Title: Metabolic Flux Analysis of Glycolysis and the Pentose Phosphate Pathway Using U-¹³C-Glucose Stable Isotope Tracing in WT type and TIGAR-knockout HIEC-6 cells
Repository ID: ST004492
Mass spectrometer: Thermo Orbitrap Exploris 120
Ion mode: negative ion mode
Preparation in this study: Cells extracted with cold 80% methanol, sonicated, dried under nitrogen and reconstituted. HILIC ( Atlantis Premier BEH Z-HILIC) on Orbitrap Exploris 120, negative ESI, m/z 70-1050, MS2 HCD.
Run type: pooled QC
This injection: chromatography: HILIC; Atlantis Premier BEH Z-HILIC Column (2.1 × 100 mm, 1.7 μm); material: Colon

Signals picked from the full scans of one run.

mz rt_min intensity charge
588.8955 3.27 2.9e4 -
411.9355 3.27 2.5e5 -
388.8885 3.27 7.8e4 -
235.9659 3.27 5.0e4 -
674.9166 3.27 4.1e4 -
238.9752 3.27 4.0e4 -
234.9678 3.27 3.3e4 -
728.8477 3.27 3.0e4 -
119.9470 3.28 2.4e5 -
218.9990 3.28 3.3e4 -
408.8862 3.28 3.0e4 -
234.9826 3.28 2.9e4 -
194.8776 3.28 3.0e4 -
174.9685 3.29 7.5e4 -
353.9310 3.29 3.3e4 -
452.9258 3.29 3.0e4 -
187.8847 3.29 3.6e5 -
117.9287 3.29 3.2e5 -
112.9856 3.29 1.5e5 -
192.9814 3.29 1.1e5 -
132.9705 3.29 3.0e4 -
382.0134 3.29 2.9e4 -
85.0043 3.30 3.6e5 -
299.0062 3.30 1.5e5 1
218.9423 3.30 4.6e4 -
199.8510 3.30 4.2e4 -
425.8542 3.30 4.0e4 -
627.8728 3.30 3.9e4 -
551.8867 3.30 3.9e4 -
193.9631 3.30 2.8e4 -
318.9743 3.30 5.9e4 -
234.9835 3.30 3.4e4 -
143.9915 3.30 2.4e5 -
237.9746 3.30 1.3e5 -
394.9597 3.30 6.3e4 -
384.8421 3.30 3.0e4 -
552.8959 3.31 4.5e4 -
333.9508 3.31 3.0e4 -
116.9725 3.31 3.6e5 -
651.9280 3.31 3.0e4 -
165.8373 3.32 3.7e5 -
238.9688 3.32 2.5e5 -
234.9679 3.32 3.7e4 -
567.8603 3.32 3.0e4 -
163.8403 3.32 3.8e5 -
135.8948 3.32 1.8e5 -
497.9567 3.32 6.9e4 -
569.8658 3.32 5.1e4 -
494.9363 3.32 4.7e4 -
389.8768 3.32 3.3e4 -
318.9801 3.32 3.3e4 -
189.8818 3.33 2.1e5 -
172.9579 3.33 9.4e4 -
381.0092 3.33 6.3e4 -
415.9537 3.33 4.3e4 -
188.8839 3.33 3.9e4 -
118.9328 3.33 3.8e4 -
390.8858 3.33 3.2e4 -
412.9154 3.33 2.9e4 -
332.9529 3.33 2.8e4 -
163.8403 3.34 4.0e5 -
76.9700 3.34 3.3e4 -
135.8948 3.34 1.8e5 -
118.9695 3.34 1.3e5 -
236.9799 3.34 4.9e4 -
556.9708 3.34 4.6e4 -
673.9188 3.34 3.4e4 -
168.9893 3.35 3.3e5 -
398.9819 3.35 1.1e5 -
545.8804 3.35 3.4e4 -
567.8711 3.35 2.8e4 -
533.9242 3.35 2.8e4 -
553.8941 3.35 2.8e4 -
482.9800 3.35 3.0e4 -
164.8394 3.35 3.0e4 -
317.9768 3.36 2.6e5 -
170.8332 3.36 4.4e5 -
192.9114 3.37 9.5e4 -
592.9135 3.37 5.4e4 -
134.8972 3.37 3.9e4 -
199.8509 3.37 3.0e4 -
234.9835 3.37 2.9e4 -
410.9377 3.37 9.3e4 -
196.9024 3.37 5.1e4 -
399.9796 3.38 1.6e5 -
236.9529 3.38 1.1e5 -
576.9393 3.38 8.5e4 -
223.0202 3.38 5.8e4 -
188.8840 3.38 3.7e4 -
266.0895 3.38 3.3e4 -
593.9118 3.38 3.1e4 -
317.1394 3.38 2.8e4 -
456.9954 3.39 3.7e4 -
486.8558 3.39 3.5e4 -
191.9893 3.39 2.8e4 -
176.8953 3.39 8.8e4 -
430.9262 3.39 3.0e4 -
414.9297 3.39 2.8e4 -
213.9262 3.39 2.0e5 -
112.9856 3.39 1.7e5 -
118.9269 3.39 1.0e5 -
272.8832 3.39 4.1e4 -
71.0138 3.39 3.0e4 -
168.9895 3.40 3.5e5 -
316.9789 3.40 1.5e5 -
575.9417 3.40 8.6e4 -
493.9386 3.40 5.1e4 -
574.9435 3.40 3.7e4 -
96.9696 3.40 3.4e4 -
463.0121 3.40 3.3e4 -
195.9058 3.40 2.4e5 -
496.9590 3.40 4.5e4 -
234.8722 3.40 3.1e4 -
658.9428 3.41 3.4e4 -
293.9323 3.41 1.1e5 -
557.9687 3.41 4.9e4 -
235.9666 3.41 4.7e4 -
371.9211 3.41 2.8e4 -
146.9660 3.42 4.3e5 -
375.9353 3.42 8.2e4 -
188.8839 3.42 5.2e4 -
551.8981 3.42 5.0e4 -
577.9380 3.42 3.5e4 -
142.0510 3.42 2.8e4 -
116.9725 3.42 3.8e5 -
128.0353 3.42 2.3e5 1
213.9262 3.42 2.0e5 -
481.9827 3.42 1.4e5 -
212.9283 3.42 6.7e4 -
657.9450 3.42 3.2e4 -
377.9324 3.42 3.2e4 -
118.9183 3.43 3.2e5 -
480.9850 3.43 8.8e4 -
457.9383 3.43 6.6e4 -
294.8311 3.43 4.4e4 -
374.9374 3.43 3.2e4 -
387.0261 3.43 3.1e4 -
192.8562 3.43 2.4e5 -
186.8868 3.43 1.3e5 -
423.8579 3.43 7.1e4 -
400.9771 3.43 4.3e4 -
456.9406 3.43 3.7e4 -
237.8712 3.43 3.6e4 -
348.8754 3.43 3.5e4 -
473.9123 3.43 3.0e4 -
208.9502 3.43 2.8e4 -
144.8664 3.43 3.9e5 -
121.9441 3.43 9.7e4 -
389.8871 3.43 6.7e4 -
191.8789 3.43 6.7e4 -
295.9293 3.43 3.8e4 -
292.9345 3.43 3.5e4 -
189.8818 3.44 4.4e5 -
210.9313 3.44 3.0e5 -
143.8949 3.44 1.8e5 -
145.8920 3.44 1.2e5 -
433.8939 3.44 4.0e4 -
324.8310 3.44 4.0e4 -
213.9059 3.44 3.9e4 -
366.8414 3.44 3.6e4 -
363.8467 3.44 3.3e4 -
130.9649 3.44 2.8e4 -
186.8869 3.44 2.0e5 -
174.8271 3.44 1.6e5 1
188.8839 3.44 9.9e4 -
173.8312 3.44 9.2e4 -
322.8340 3.44 7.2e4 -
214.9240 3.44 5.9e4 -
368.9205 3.44 5.4e4 -
340.8006 3.44 5.3e4 -
351.8908 3.44 4.6e4 -
339.8023 3.44 4.2e4 -
347.8710 3.44 4.0e4 -
341.7989 3.44 4.0e4 -
323.8328 3.44 4.0e4 -
364.8446 3.44 3.7e4 -
353.8878 3.44 3.1e4 -
400.8115 3.44 2.8e4 -
174.8291 3.45 3.6e5 -
192.9586 3.45 1.7e5 -
194.8534 3.45 1.5e5 -
209.7875 3.45 1.5e5 -
342.7974 3.45 5.5e4 -
121.0156 3.45 3.5e4 -
112.0153 3.45 2.8e4 -
207.7898 3.45 1.5e5 -
320.7498 3.45 5.9e4 -
96.0203 3.45 3.4e4 -
255.8221 3.46 4.3e5 -
171.8336 3.46 9.8e4 -
317.7546 3.46 9.7e4 -
315.7578 3.46 6.7e4 -
177.8449 3.46 5.0e4 -
243.8818 3.46 4.2e4 -
253.7938 3.46 2.5e5 -
216.8803 3.46 1.2e5 -
213.8798 3.46 8.1e4 -
339.7131 3.46 7.3e4 -
267.7597 3.46 7.3e4 -
314.7600 3.46 6.8e4 -
221.8524 3.46 6.1e4 -
171.1027 3.46 6.0e4 -
274.7456 3.46 5.1e4 -
178.9032 3.46 4.9e4 -
159.8451 3.46 4.6e4 -
290.7156 3.47 4.3e5 -
143.8686 3.47 4.3e5 -
298.7021 3.47 3.6e5 -
202.8033 3.47 3.5e5 -
182.9301 3.47 3.0e5 -
209.9491 3.47 2.9e5 -
297.7035 3.47 2.9e5 -
160.8420 3.47 2.3e5 -
201.0710 3.47 2.1e5 -
255.7908 3.47 2.1e5 -
193.8538 3.47 2.1e5 -
154.8688 3.47 1.9e5 -
157.8627 3.47 1.8e5 -
235.8201 3.47 1.5e5 -
156.8657 3.47 1.4e5 -
191.8568 3.47 1.4e5 -
425.5763 3.47 1.4e5 1
151.8742 3.47 1.3e5 -
145.8639 3.47 1.2e5 -
424.5779 3.47 1.1e5 -
174.8396 3.47 1.0e5 -
146.8668 3.47 9.7e4 -
351.6688 3.47 9.7e4 -
394.6337 3.47 8.9e4 -
350.6701 3.47 8.6e4 -
199.8511 3.47 8.4e4 -
243.8992 3.47 8.3e4 -
173.8310 3.47 8.2e4 -
423.5793 3.47 7.9e4 -
180.8596 3.47 6.6e4 -
127.8736 3.47 6.5e4 -
606.9008 3.47 6.4e4 -
316.8902 3.47 6.1e4 -
338.7148 3.47 5.7e4 -
156.9123 3.47 5.7e4 -
129.8702 3.47 5.1e4 -
178.8585 3.47 5.0e4 -
152.9367 3.47 4.8e4 -
340.7119 3.47 4.8e4 -
396.6305 3.47 4.5e4 -
191.8588 3.47 4.3e5 -
291.7134 3.47 4.0e5 -
92.9280 3.47 4.0e5 -
177.9032 3.47 3.3e5 -
201.8020 3.47 2.5e5 -
263.7655 3.47 2.0e5 -
170.8294 3.47 1.9e5 -
265.7626 3.47 1.7e5 -
168.9140 3.47 1.5e5 -
193.8156 3.47 1.2e5 -
172.8425 3.47 1.2e5 -
353.6654 3.47 1.2e5 -
354.6640 3.47 1.2e5 -
128.8714 3.47 1.2e5 -
211.7848 3.47 1.0e5 -
422.5811 3.47 7.9e4 -
161.8422 3.47 7.9e4 -
254.7939 3.47 7.6e4 -
204.8003 3.47 7.5e4 -
355.6622 3.47 7.2e4 -
203.0740 3.47 6.4e4 -
96.9221 3.47 5.9e4 -
179.8419 3.47 5.6e4 -
118.8998 3.47 5.3e4 -
683.1007 3.47 4.7e4 -
341.7101 3.47 4.6e4 -
219.0073 3.47 4.4e4 -
138.8901 3.48 2.5e5 -
145.8656 3.48 2.1e5 -
352.6669 3.48 1.3e5 -
147.8611 3.48 1.3e5 -
268.8011 3.48 5.8e4 -
131.9727 3.48 5.7e4 -
349.6719 3.48 5.5e4 -
218.8760 3.48 4.5e4 -
257.8192 3.48 4.5e5 -
221.8425 3.48 2.7e5 -
99.9258 3.48 2.2e5 -
259.8161 3.48 1.8e5 -
261.8924 3.48 1.4e5 -
316.7560 3.48 1.2e5 -
194.9556 3.48 7.4e4 -
145.8742 3.48 3.4e4 -
89.0244 3.48 3.0e5 -
148.8605 3.48 1.7e5 -
318.7529 3.48 1.4e5 -
209.8228 3.48 1.0e5 -
93.0206 3.48 9.8e4 -
263.8895 3.48 8.4e4 -
385.9749 3.48 7.0e4 -
208.8249 3.48 6.1e4 -
126.0309 3.48 5.8e4 -
144.8939 3.48 5.0e4 -
151.9181 3.48 4.9e4 -
299.7887 3.48 4.1e4 -
250.9760 3.48 3.8e4 -
134.0472 3.49 2.1e5 -
188.8842 3.49 1.1e5 -
171.8343 3.49 9.4e4 -
340.8005 3.49 8.9e4 -
130.8685 3.49 8.1e4 -
345.8739 3.49 7.7e4 -
116.0717 3.49 7.7e4 -
322.8342 3.49 7.3e4 -
321.8361 3.49 5.2e4 -
176.9811 3.49 5.1e4 -
214.7831 3.49 3.8e4 -
94.9251 3.49 2.9e5 -
213.9263 3.49 2.5e5 -
143.8949 3.49 2.3e5 -
191.8788 3.49 7.7e4 -
142.8971 3.49 5.7e4 -
152.9159 3.49 5.7e4 -
127.8736 3.49 5.3e4 -
274.9617 3.49 2.9e4 -
119.9470 3.50 3.2e5 -
117.9287 3.50 3.1e5 -
121.9441 3.50 1.1e5 -
387.8910 3.50 9.1e4 -
374.9922 3.50 6.4e4 -
212.9284 3.50 5.8e4 -
365.8329 3.50 5.0e4 -
382.8453 3.50 4.8e4 -
371.9153 3.50 3.6e4 -
177.9682 3.50 3.6e4 -
146.9660 3.50 3.8e5 -
388.8886 3.50 6.2e4 -
423.8580 3.50 4.9e4 -
424.8559 3.50 3.9e4 -
425.8542 3.50 3.4e4 -
159.9392 3.51 1.5e5 -
406.8895 3.51 1.5e5 -
651.8701 3.51 3.1e4 -
195.8552 3.51 3.1e4 -
411.9355 3.51 2.1e5 -
114.9341 3.51 1.8e5 -
412.9330 3.51 1.8e5 -
405.8917 3.51 1.3e5 -
447.9023 3.51 1.1e5 -
448.8999 3.51 1.0e5 -
470.8822 3.51 1.0e5 -
449.8978 3.51 5.2e4 -
394.9600 3.51 4.2e4 -
487.8950 3.51 3.8e4 -
359.0147 3.51 3.0e4 -
645.8462 3.51 2.9e4 -
143.9914 3.52 2.6e5 -
392.9650 3.52 1.2e5 -
237.9501 3.52 5.0e4 -
238.9481 3.52 4.9e4 -
557.9689 3.52 4.6e4 -
646.8442 3.52 3.9e4 -
565.8388 3.52 3.9e4 -
511.9323 3.52 3.7e4 1
188.8839 3.52 3.5e4 -
117.9287 3.52 4.2e5 -
413.9306 3.52 7.7e4 -
475.9657 3.52 6.5e4 -
451.9207 3.52 5.9e4 -
564.8410 3.52 5.2e4 -
219.9775 3.52 4.8e4 -
474.9681 3.53 5.3e4 -
85.9996 3.53 4.4e4 -
363.8368 3.53 5.9e4 -
471.8800 3.53 3.4e4 -
239.9458 3.53 2.9e4 -
176.9603 3.54 9.1e4 -
556.9709 3.54 4.5e4 -
386.8933 3.54 2.8e4 -
170.8332 3.54 2.6e5 1
410.9377 3.54 8.4e4 -
212.9268 3.54 7.9e4 -
188.8838 3.54 4.0e4 -
143.9914 3.55 2.6e5 -
393.9627 3.55 1.8e5 -
112.9856 3.56 1.7e5 -
188.8837 3.56 3.3e4 -
114.9206 3.56 3.0e4 -
192.9872 3.57 4.2e4 -
313.9332 3.57 3.7e4 -
529.9054 3.57 3.5e4 -
389.8873 3.57 5.6e4 -
92.0254 3.57 3.3e4 -
143.9914 3.58 2.5e5 -
446.9046 3.58 5.1e4 -
544.8232 3.58 2.8e4 -
388.8790 3.58 5.7e4 -
163.8403 3.59 2.2e5 -
120.0316 3.59 1.7e5 -
647.8421 3.59 3.5e4 -
384.8421 3.59 3.0e4 -
407.8873 3.60 5.7e4 -
165.8373 3.60 2.5e5 -
89.0244 3.60 2.4e5 -
163.8403 3.60 2.4e5 -
